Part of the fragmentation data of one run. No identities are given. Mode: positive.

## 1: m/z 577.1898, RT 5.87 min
229.0773|56,240.9110|57,240.9559|100,241.9284|62,243.9572|82,246.9850|60,291.1820|51,299.1936|66,317.1962|63,321.0253|60,322.1817|82,335.8596|54,351.1298|53,372.1754|51,409.1464|59,411.0891|60,469.4467|65,540.8525|49

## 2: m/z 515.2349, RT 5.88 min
104.9975|66,112.9980|32,115.0221|90,117.1289|27,119.0125|63,133.1003|33,135.0014|29,143.0170|100,144.0799|35,149.9509|29,181.9357|37,220.9243|32,247.0786|29,283.2688|32,326.1733|51,337.0312|29,353.1537|45,499.2806|32

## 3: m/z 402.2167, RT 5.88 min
126.9528|15,135.1170|13,139.0222|13,145.1042|10,163.0417|13,169.0970|14,194.0475|14,211.2700|9,283.2621|100,284.0833|4,284.2641|22,284.3047|6,286.3555|8,289.0190|5,298.2817|12,301.2900|12,310.3110|9,324.1599|10

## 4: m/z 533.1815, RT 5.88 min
131.0919|100,144.0178|75,203.0491|56,264.9796|61,289.1543|66,290.1536|63,302.8362|81,314.0278|68,320.8752|68,324.9344|64,333.1911|53,363.0815|56,375.9974|83,419.1459|71,500.2906|59,503.0678|54,513.1890|61,517.4313|68

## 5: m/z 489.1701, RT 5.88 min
139.0786|70,220.9302|96,233.1951|79,235.0162|98,258.9138|87,273.0127|70,274.8838|81,283.8385|83,291.0119|83,327.1481|91,333.1729|91,383.1514|85,384.1299|100,401.1699|77,410.9958|87,419.1459|81,421.1703|96,440.9654|100

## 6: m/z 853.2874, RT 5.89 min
107.9651|61,143.0164|55,234.9307|91,338.1172|61,357.1433|58,390.3178|55,396.8366|56,431.8849|55,446.8275|65,453.4612|61,468.7651|67,487.0688|61,517.8026|64,527.0507|79,537.3956|100,539.3903|65,565.1221|77,683.6743|92

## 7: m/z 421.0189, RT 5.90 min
108.9330|26,150.9028|27,185.0576|24,205.1246|26,239.0269|28,241.1394|26,253.0551|21,260.0042|22,267.0278|18,296.0241|19,296.0515|18,297.0626|33,309.0400|100,310.0555|25,311.0300|20,354.1117|18,365.1009|47,366.1026|24

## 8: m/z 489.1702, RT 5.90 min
185.1362|77,199.0839|81,209.9413|81,240.9231|60,257.1462|87,263.0909|96,272.9830|100,292.8924|50,302.1058|67,347.1390|52,365.1246|81,365.1588|67,368.1466|65,401.1666|100,402.1630|63,419.1620|73,420.1732|79,436.1679|69

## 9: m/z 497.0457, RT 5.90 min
268.0011|10,297.0374|13,309.0396|100,310.0421|13,313.0363|19,314.0400|12,315.9740|12,324.0595|9,337.0749|9,357.0465|9,365.1020|84,366.0997|11,367.1157|9,369.0904|9,385.0938|12,421.1600|25,422.1674|20,423.1853|9

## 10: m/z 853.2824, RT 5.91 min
146.9946|57,299.9235|52,306.0414|52,337.1049|68,338.2213|65,354.2166|51,357.1393|85,361.1272|56,447.9303|57,461.2634|58,527.9419|59,537.3616|56,537.3945|100,538.4060|61,539.4066|66,707.1071|66,808.0010|82,848.2063|52

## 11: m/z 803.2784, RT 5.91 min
133.9835|23,175.8321|24,199.0896|31,289.0899|37,291.0967|26,291.1816|27,293.0900|24,358.1492|31,392.8264|32,511.7740|26,524.2990|26,537.3923|92,538.4046|42,614.0759|28,624.0788|28,701.8826|24,710.7742|26,801.4887|100

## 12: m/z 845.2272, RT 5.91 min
226.9372|56,241.0347|61,243.9413|69,277.0956|61,308.1829|86,328.1783|51,328.2505|63,343.1199|55,355.8591|83,371.1696|48,387.1470|55,419.1824|55,538.3810|100,573.1079|77,629.1306|55,733.4230|61,765.4418|52,807.9753|49

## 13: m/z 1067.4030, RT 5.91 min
107.9692|57,129.9822|47,149.1330|52,172.9254|52,255.9412|48,309.9919|45,313.1924|44,421.1488|43,465.8351|53,537.3919|48,553.3729|87,554.3546|100,554.3689|54,554.3871|45,555.3650|81,592.1649|44,656.7231|46,706.6573|46

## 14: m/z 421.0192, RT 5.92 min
129.9891|11,137.9496|11,159.1542|14,188.8622|13,231.0544|9,239.0352|16,253.0490|12,254.0441|9,267.0356|22,297.0338|11,308.8158|11,309.0349|100,310.0412|19,325.7135|11,356.1372|10,365.1014|11,366.0967|13,419.1501|11

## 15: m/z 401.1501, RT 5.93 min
175.1441|49,187.0041|29,207.0676|62,207.1421|18,237.2182|75,265.8941|67,283.2615|100,284.2719|69,296.1339|33,374.9833|56,399.3901|51

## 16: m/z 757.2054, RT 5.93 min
220.9273|66,243.0874|88,259.1129|55,315.0163|57,357.1521|60,371.1606|100,407.1758|86,419.2080|58,432.3070|60,450.7319|63,530.8960|74,537.4112|95,538.3972|66,554.8270|60,702.3050|61,706.9594|69,726.0043|61,755.4810|69

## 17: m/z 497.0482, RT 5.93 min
237.0527|24,296.1750|21,297.0422|22,298.0309|19,309.0338|88,310.0399|30,313.0377|21,323.0501|19,323.0966|42,353.0865|19,365.1029|100,366.1060|21,371.1622|18,373.0934|27,393.3554|26,421.1616|37,422.1708|37,440.1343|24

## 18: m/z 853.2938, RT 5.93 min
122.0453|69,123.0941|56,237.1078|50,245.9694|73,254.9617|43,265.9753|52,328.3950|48,337.2798|67,343.1504|63,344.1607|48,357.1558|48,414.7935|43,499.2052|52,537.3892|100,539.4598|64,658.8369|48,720.3363|49,850.4110|55

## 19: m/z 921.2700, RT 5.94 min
238.9594|6,274.1122|7,310.2059|8,321.9262|11,335.0648|9,378.3980|7,406.0040|7,407.0192|7,407.1833|100,408.1852|47,409.1859|17,454.9287|8,537.3961|55,538.3937|34,539.4019|9,541.4262|7,565.9632|7,789.9822|11

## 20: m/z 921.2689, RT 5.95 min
156.9823|6,178.9896|8,217.9556|8,247.9431|6,407.1827|100,408.1875|30,409.1916|10,537.0914|6,537.3967|45,538.3994|14,539.3997|10,677.9796|9,692.1628|7,719.3329|7,789.9706|7,791.9930|6,808.0519|7,894.3494|6

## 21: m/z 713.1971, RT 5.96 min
184.1115|58,189.0428|65,200.0739|65,202.0211|64,228.1324|62,238.9596|75,269.2083|57,273.1343|58,288.9076|57,296.0451|73,375.2032|62,408.0641|68,442.8611|59,483.1722|67,491.1848|100,559.7983|59,590.8830|62,620.1531|64

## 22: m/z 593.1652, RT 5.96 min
102.0691|69,165.0941|100,186.9117|77,209.0428|75,226.9345|65,230.1902|75,236.8935|85,321.1537|73,333.1914|65,353.1017|79,357.9840|69,371.1564|69,385.1842|96,402.8423|81,461.8023|67,545.2679|63,548.0832|100,549.8318|96

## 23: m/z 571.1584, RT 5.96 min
107.9652|56,119.9285|53,153.0991|52,158.9685|64,193.0564|100,214.2400|75,255.1335|92,309.0434|91,333.1914|61,367.1396|62,371.1893|61,403.1580|75,435.2213|69,488.0757|61,518.1791|56,527.3336|98,568.1405|61,568.3256|59

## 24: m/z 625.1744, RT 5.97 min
124.0810|50,171.0635|83,210.1204|52,215.0948|50,216.0997|54,220.9361|62,260.1329|55,278.2402|50,287.1465|67,375.1929|55,377.2067|51,391.1758|67,513.2601|100,519.1581|51,575.4314|67,593.3784|61,593.8647|57,602.4680|52

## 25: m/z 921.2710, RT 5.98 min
135.0108|38,150.9886|41,167.9422|39,258.9754|39,297.9693|36,371.1662|44,405.1746|49,406.9512|36,407.1852|88,407.3488|41,537.3918|100,538.3986|91,545.9628|64,677.9772|79,678.9747|51,789.9794|45,790.9844|41,809.0346|37

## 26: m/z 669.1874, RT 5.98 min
236.9824|77,262.0979|83,283.2556|83,359.1335|90,362.8582|75,375.7895|83,417.3310|85,419.2130|100,421.1943|81,422.1465|83,425.9006|85,435.2296|73,448.2679|90,537.3491|75,537.3820|92,538.3929|83,562.1034|96,665.7673|81

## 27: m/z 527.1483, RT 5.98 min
119.0778|46,123.0103|61,217.1014|48,255.2384|47,299.8997|37,337.1631|41,357.1492|68,366.1412|46,372.1715|33,401.3098|43,442.2038|37,459.6706|73,461.2080|39,475.2732|41,483.1358|48,484.8317|46,507.6902|48,524.3224|100

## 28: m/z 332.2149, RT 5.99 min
127.9955|24,134.1058|15,142.9951|23,175.0020|21,175.9168|24,180.0776|23,236.9793|18,240.2679|100,240.8771|13,241.2695|17,242.0739|13

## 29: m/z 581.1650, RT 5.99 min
170.9344|55,186.0881|63,194.9025|59,199.0975|76,214.0917|67,227.9460|57,243.1132|94,257.1323|63,288.1638|57,306.0243|55,347.1786|63,357.1422|78,469.7528|64,512.7747|57,535.3124|58,549.3433|100,549.8598|67,550.3317|70

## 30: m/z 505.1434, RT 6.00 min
107.9714|76,136.0766|75,141.0738|66,144.0787|100,187.0478|63,203.0464|62,218.9970|63,219.0647|71,239.8773|56,258.9049|94,338.1541|57,381.1209|54,398.1226|56,419.1870|62,440.1721|59,447.2782|54,463.1633|54,502.7960|78

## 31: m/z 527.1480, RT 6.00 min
133.0890|67,157.0871|61,159.1015|49,162.1891|46,171.1245|67,283.0279|53,325.0280|42,352.0366|44,357.1562|100,371.1279|40,381.1325|43,399.0722|46,405.1385|39,405.1745|44,464.1619|38,492.2881|67,519.2941|81,525.2115|56

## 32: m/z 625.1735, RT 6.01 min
128.9633|62,144.9269|44,215.0856|49,271.1515|42,302.2272|59,371.1432|42,372.1634|48,373.1562|100,426.1470|47,474.1674|51,496.0798|48,532.0801|67,545.0819|49,564.7015|42,593.8862|81,597.7874|49,622.4042|67,623.4369|52

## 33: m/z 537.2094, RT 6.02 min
102.8590|77,121.0272|79,129.9869|81,177.0828|68,186.0962|74,188.0671|85,286.2680|74,287.1494|100,320.2588|76,357.1633|85,371.1722|82,373.1664|76,477.6884|69,505.3132|82,505.8216|79,531.3822|82,533.9039|68,535.3577|68

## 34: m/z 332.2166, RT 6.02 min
191.1557|20,229.0139|27,240.2698|100,241.2729|38,249.2012|16,275.0687|24,330.2876|13

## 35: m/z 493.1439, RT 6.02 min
139.0739|73,140.0094|78,194.1446|68,205.0364|66,215.1234|68,219.0528|68,243.1247|66,259.1129|92,286.0492|73,320.2303|70,357.1408|95,371.1545|78,381.1890|88,385.1449|100,419.1783|97,420.0062|70,461.7915|68,490.3512|78

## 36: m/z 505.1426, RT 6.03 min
157.0446|60,177.0907|77,189.0290|60,196.0043|62,204.0458|58,208.0368|65,274.1254|63,309.2532|100,326.6984|63,331.0150|70,357.1445|68,365.1505|72,371.1548|63,417.1315|58,418.0832|60,441.3083|75,456.1864|62,503.3164|65

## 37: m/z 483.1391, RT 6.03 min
102.0713|100,105.0750|74,130.1523|81,177.1066|60,181.0483|74,228.9657|71,246.9817|67,256.9932|67,271.1350|93,285.0297|76,291.0154|65,294.2156|72,312.9355|76,340.1009|69,341.0992|67,406.1604|67,411.2381|74,460.1953|71

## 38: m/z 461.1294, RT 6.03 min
111.0433|59,134.0872|86,153.0941|100,172.8994|100,188.9193|100,206.9989|94,220.9362|61,275.7524|96,357.7842|55,371.1698|71,379.1068|61,382.1043|59,388.8370|80,401.1541|75,417.2575|61,419.1657|69,442.1784|90,458.9323|63

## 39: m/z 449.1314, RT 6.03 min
108.9621|78,111.0474|67,127.0386|72,133.0889|100,173.0407|72,188.0698|81,190.0483|84,222.9821|83,223.9878|88,236.9900|79,239.0517|69,276.1061|76,283.9895|71,369.1366|71,390.1882|95,401.0824|95,405.1765|64,419.1646|64

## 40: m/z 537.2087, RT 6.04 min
127.0291|100,128.9565|68,179.0322|95,188.0508|82,205.0821|72,216.9841|81,238.0620|75,282.7400|79,338.1028|82,342.1993|72,342.8402|86,352.9296|74,370.1929|75,371.1530|72,383.1557|70,401.2340|79,474.4968|96,520.1290|74

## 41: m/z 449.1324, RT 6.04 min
236.9976|70,243.1120|67,269.9994|72,287.1376|77,291.0325|77,299.0490|75,366.1487|70,373.2396|73,385.1685|77,387.1475|67,390.1884|70,401.1599|100,404.2056|66,407.1801|75,411.2060|66,417.1642|84,427.2735|70,447.2908|70

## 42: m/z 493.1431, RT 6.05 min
142.0565|27,189.0428|33,211.9709|29,222.0115|26,256.0020|26,278.0675|28,287.1241|27,347.0504|34,357.1555|100,365.1478|26,369.1279|28,383.1475|27,419.1743|33,420.1737|32,421.1983|30,430.0921|33,437.1957|27,461.3068|33

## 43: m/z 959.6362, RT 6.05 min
107.9672|31,150.9715|33,206.0323|41,244.9935|36,343.1277|41,359.1711|31,371.1595|82,461.0669|31,468.3347|37,537.3908|100,538.3974|34,698.0659|49,718.1749|32,719.3542|35,769.5008|40,779.1372|39,783.3317|41,867.0155|32

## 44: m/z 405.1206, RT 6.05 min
133.0711|100,159.0463|83,199.0336|72,230.1901|94,239.1042|98,256.7860|11,271.1613|83,283.2686|74,285.2521|79,292.0797|64,295.0152|89,319.2910|79,342.1993|11,370.3499|40,385.3482|100

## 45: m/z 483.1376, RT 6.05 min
205.0137|81,240.9203|73,248.2659|87,285.0309|69,287.0264|54,334.1948|75,341.0920|62,357.1410|67,371.1624|100,378.8087|56,380.0066|87,399.1597|71,402.2353|58,406.1646|71,407.1600|69,442.3293|60,465.1357|79,481.2535|56

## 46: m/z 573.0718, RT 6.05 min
149.0274|100,149.0968|42,167.0356|45,178.0934|55,240.9563|43,254.1077|36,307.8619|43,314.9352|44,321.1644|38,343.1425|47,371.1588|84,372.1561|54,373.1473|46,388.8450|48,402.1635|46,436.3264|41,469.2009|41,550.6161|47

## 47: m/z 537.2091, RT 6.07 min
107.0818|75,156.0659|61,171.0359|89,189.1221|72,255.8841|66,293.1720|69,337.1884|69,351.0886|69,363.1727|72,366.9488|78,369.2111|100,370.0320|72,371.1652|67,420.2755|67,468.2053|64,474.1022|62,484.5773|66,503.0234|62

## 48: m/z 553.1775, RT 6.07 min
128.9565|38,204.0999|32,235.0407|30,263.0427|29,298.0344|39,314.1726|35,317.1889|41,368.1622|39,371.1699|33,443.2756|32,456.2205|33,458.2547|32,464.2303|49,494.2240|45,536.3395|67,550.3357|28,551.0783|31,551.3269|100

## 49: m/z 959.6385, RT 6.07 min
125.9234|38,135.0014|35,172.0368|43,229.0802|43,351.9393|43,357.1483|51,372.1521|40,391.1363|43,443.2715|53,446.9035|50,478.8549|49,480.1929|35,483.1544|37,537.3920|100,538.4030|83,599.3647|38,786.5599|41,882.7151|53

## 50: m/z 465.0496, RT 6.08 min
161.0100|50,229.0681|42,236.0059|48,239.1626|46,242.0831|39,254.9808|48,257.9066|46,280.9690|37,292.8688|39,293.0186|46,329.9943|44,331.1635|42,383.1559|48,385.1879|40,409.1340|50,419.1594|100,419.1890|75,420.1898|41

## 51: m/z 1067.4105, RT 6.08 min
280.0157|36,314.1761|31,371.1623|61,372.1675|43,424.3082|32,447.3622|47,483.1588|37,491.2375|30,537.3956|54,552.4294|33,553.3597|100,554.3701|28,691.9844|39,717.9186|28,718.3347|34,719.3806|42,874.1971|28,890.5199|32

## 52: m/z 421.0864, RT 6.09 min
120.9659|29,122.8667|37,146.9829|100,176.0592|18,199.1795|24,204.0372|23,221.0590|22,222.0647|22,226.1644|16,247.0661|25,291.8647|21,314.3489|27,319.9632|15,321.1419|85,322.1492|30,322.2350|18,417.1680|18,419.3089|20

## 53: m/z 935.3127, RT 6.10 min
146.9788|11,172.1151|6,180.9894|6,221.0555|11,222.0635|6,230.7882|6,321.1469|14,337.3492|6,357.1437|6,373.1624|6,402.9178|6,404.2053|6,419.1811|10,421.0836|6,421.2318|100,422.2354|23,422.3588|6,423.2408|12

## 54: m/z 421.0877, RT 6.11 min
120.9593|31,137.1606|49,146.9826|100,154.0954|35,156.9522|21,162.8563|29,207.1105|35,221.0549|35,243.0470|42,274.0067|35,297.0318|28,318.0826|31,321.1411|32,322.1465|39,359.2462|18,367.0096|23,375.2260|61,419.1778|71

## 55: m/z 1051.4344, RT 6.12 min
537.3935|100,538.3969|35,539.3958|16,540.3995|4

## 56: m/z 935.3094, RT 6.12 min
206.7612|9,221.0553|18,264.0218|10,321.1475|12,358.1429|16,364.8585|9,371.1638|9,403.2055|9,419.1822|42,419.2600|10,420.1962|13,420.2957|10,421.2347|100,422.2300|28,423.2501|20,671.0304|10,673.0632|9,931.2426|9

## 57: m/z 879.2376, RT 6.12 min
216.9253|12,216.9898|13,244.1000|13,357.1369|18,365.1344|67,366.1389|46,367.1774|17,371.1617|20,373.1701|12,405.1541|13,419.1744|12,537.3951|100,538.0829|12,538.4044|36,539.1453|11,539.4011|21,557.1544|12,751.0289|11

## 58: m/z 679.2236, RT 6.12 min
144.9220|83,203.1200|87,204.0685|83,337.8830|85,339.0987|85,345.2283|77,357.1369|92,367.0782|85,371.1527|90,383.1787|100,424.9806|77,485.6554|77,489.3423|71,501.5913|77,530.2906|96,535.2704|77,544.8166|83,587.2884|69

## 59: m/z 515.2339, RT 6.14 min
98.9208|18,115.0201|35,118.0567|16,133.0320|27,142.8829|16,143.0156|100,144.0271|14,145.0129|15,156.0756|14,157.0792|18,276.8568|15,371.1500|14,383.0496|18,429.2742|15,433.3455|15,437.2113|16,465.2720|14,485.2863|18

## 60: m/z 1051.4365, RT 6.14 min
537.3927|100,538.3965|47,539.3926|13,540.3966|5

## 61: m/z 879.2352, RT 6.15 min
128.9472|9,227.9485|11,243.0994|10,266.8096|12,301.1342|9,308.2384|10,326.9785|10,365.0671|11,365.1354|100,366.1357|32,385.1832|10,386.1643|10,536.9332|11,537.3937|48,538.3808|21,539.3845|13,569.0787|10,607.0967|11

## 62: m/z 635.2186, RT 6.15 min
135.0058|52,207.9388|58,232.9547|56,240.9599|66,280.9050|55,291.0692|77,309.1721|56,322.0773|66,329.1738|100,357.1326|77,365.1470|53,371.1635|82,379.0906|56,408.7107|53,439.1528|58,455.7860|65,538.4100|68,581.2980|65

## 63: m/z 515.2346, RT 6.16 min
105.0032|45,115.0214|79,143.0164|100,145.0128|35,156.9594|35,227.1558|37,272.0397|32,289.0523|38,297.0416|38,322.8778|38,343.8904|37,345.1279|36,365.1372|40,371.1701|34,372.1052|29,405.1133|30,423.1314|33,481.3264|31

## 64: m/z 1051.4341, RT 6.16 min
537.3914|100,538.3966|38,539.3983|11,540.4017|4

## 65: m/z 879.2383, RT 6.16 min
107.9649|12,184.0840|8,226.9519|7,289.8887|7,365.1347|100,366.1423|20,371.1572|7,397.2404|8,537.3942|20,537.4011|27,538.3798|11,539.3898|8,599.1880|7,621.0933|7,632.2285|9,719.3096|8,722.9653|7,875.0074|7

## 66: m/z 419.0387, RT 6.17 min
124.1250|69,129.0760|88,150.1164|100,159.1162|18,221.0452|71,285.1001|69,297.1823|59,309.0356|84,310.9032|10,322.1343|94,383.1429|96,383.2287|61,384.1643|57,404.1685|73,417.1672|78

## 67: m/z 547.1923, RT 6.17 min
202.1111|55,236.9327|64,249.1472|62,275.0054|45,283.2649|77,303.9936|52,321.3026|55,328.0121|47,341.2455|67,357.1503|67,367.1539|53,371.1384|59,375.9543|100,405.1654|65,426.1253|59,435.0997|53,481.2653|68,545.6475|74

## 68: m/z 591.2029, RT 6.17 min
114.0900|64,115.9620|69,192.8071|86,226.9999|41,257.8133|66,343.2190|78,371.1443|85,371.1602|47,371.1703|71,378.8503|100,382.2436|47,385.1597|72,463.7619|43,509.2775|48,529.2224|45,532.4230|64,589.3680|45,589.4025|53

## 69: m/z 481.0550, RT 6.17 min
117.0953|32,148.0459|41,191.1195|32,203.8038|36,272.0528|34,299.0148|100,309.0352|35,309.0789|34,329.0871|44,337.0634|40,351.0828|98,351.1213|34,352.0842|33,370.1574|39,407.1491|34,408.1718|43,423.1806|41,479.2127|35

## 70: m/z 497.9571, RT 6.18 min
121.0333|80,188.0749|62,236.8990|62,248.9777|77,264.0923|65,294.0888|65,305.0898|62,313.0320|93,333.0900|78,334.0952|73,337.0745|63,345.0762|66,351.0850|82,355.1119|72,361.0795|100,381.1352|65,385.0877|93,440.1188|76

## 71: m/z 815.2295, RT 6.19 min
104.9749|37,139.1370|39,185.0764|43,201.9753|35,270.9837|37,288.9170|45,302.2199|44,317.2521|45,318.1531|47,371.1653|66,475.1375|34,537.3911|100,568.3003|39,578.9874|37,719.3898|37,729.1917|45,729.4873|36,731.4453|37

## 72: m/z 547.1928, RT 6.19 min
128.9562|69,149.1304|76,216.9836|73,221.9872|69,224.8401|88,363.1758|57,372.1859|90,375.1868|59,375.2408|73,379.1487|76,394.9114|51,405.2096|82,420.1767|74,470.4248|71,475.1982|76,504.2820|71,544.9830|49,545.3965|100

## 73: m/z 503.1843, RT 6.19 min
104.0694|67,143.0304|56,174.1075|49,191.0177|48,231.0570|48,231.1750|52,245.0770|47,274.9658|100,343.1121|53,384.1644|58,401.1705|63,406.1556|47,413.1809|62,419.1778|59,420.2135|48,424.2007|49,437.2196|62,501.3187|53

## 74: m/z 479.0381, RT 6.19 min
111.0179|46,170.0816|60,205.0388|42,273.2392|40,280.0784|45,299.0525|40,311.1068|46,312.0694|45,324.0634|41,347.4130|42,351.0789|58,352.0945|60,355.0756|82,357.0972|41,365.1029|77,367.0794|100,381.1292|54,407.1494|67

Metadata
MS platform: maXis
Preparation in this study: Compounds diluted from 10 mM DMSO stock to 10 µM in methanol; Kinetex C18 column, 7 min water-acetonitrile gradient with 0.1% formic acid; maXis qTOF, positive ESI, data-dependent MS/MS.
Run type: standard
Material: natural product library compound MLS001146603
Method: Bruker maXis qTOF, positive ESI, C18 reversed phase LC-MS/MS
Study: NIH Natural Products Library
